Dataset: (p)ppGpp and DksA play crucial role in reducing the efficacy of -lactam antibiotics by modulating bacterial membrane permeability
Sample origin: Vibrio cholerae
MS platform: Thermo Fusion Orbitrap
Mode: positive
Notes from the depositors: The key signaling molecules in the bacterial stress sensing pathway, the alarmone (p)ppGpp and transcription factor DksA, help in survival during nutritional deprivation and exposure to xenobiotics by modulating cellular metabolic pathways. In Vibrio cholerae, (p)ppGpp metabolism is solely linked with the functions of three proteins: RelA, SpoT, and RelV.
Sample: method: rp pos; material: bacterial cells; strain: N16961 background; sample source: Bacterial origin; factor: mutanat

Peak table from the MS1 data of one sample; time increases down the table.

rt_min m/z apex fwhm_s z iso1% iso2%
1.25 158.0028 7.0e3 12 - - -
1.25 300.0613 4.3e3 19 - - -
1.25 207.2108 3.3e3 23 - - -
1.28 176.0554 2.9e4 11 - - -
1.28 198.0373 2.4e4 12 - - -
1.28 306.3003 1.9e4 16 - - -
1.28 143.9969 9.8e3 14 - - -
1.28 76.0394 7.4e3 37 - - -
1.28 332.2796 7.4e3 14 - - -
1.28 84.0809 6.4e3 16 - - -
1.28 174.9914 6.3e3 7 - - -
1.28 134.0448 6.1e3 11 - - -
1.28 193.0288 5.8e3 56 - - -
1.28 181.0287 4.6e3 51 - - -
1.28 187.0965 4.2e3 28 - - -
1.28 203.1066 3.3e3 25 - - -
1.31 148.9758 3.0e4 37 - - -
1.31 264.1078 1.2e4 12 - - -
1.31 234.0973 8.9e3 78 - - -
1.31 309.1658 6.1e3 7 - - -
1.31 278.2326 6.1e3 23 - - -
1.31 464.1306 4.3e3 14 - - -
1.31 143.9590 4.2e3 19 - - -
1.31 226.1591 4.0e3 11 - - -
1.34 246.0972 1.3e4 11 - - -
1.34 221.0591 1.1e4 18 - - -
1.34 302.0637 8.8e3 9 - - -
1.34 118.0500 4.8e3 83 - - -
1.34 203.1431 4.8e3 19 - - -
1.34 297.2789 4.2e3 18 - - -
1.34 158.1257 4.0e3 16 - - -
1.37 680.1102 1.7e4 12 1 27 -
1.37 104.0530 1.0e4 9 - - -
1.37 276.1079 9.3e3 19 - - -
1.37 148.0428 9.1e3 9 - - -
1.37 273.1673 6.2e3 101 - - -
1.37 129.0659 5.5e3 16 - - -
1.37 373.0806 5.0e3 41 - - -
1.40 133.0319 3.5e4 9 - - -
1.40 168.0655 1.2e4 14 - - -
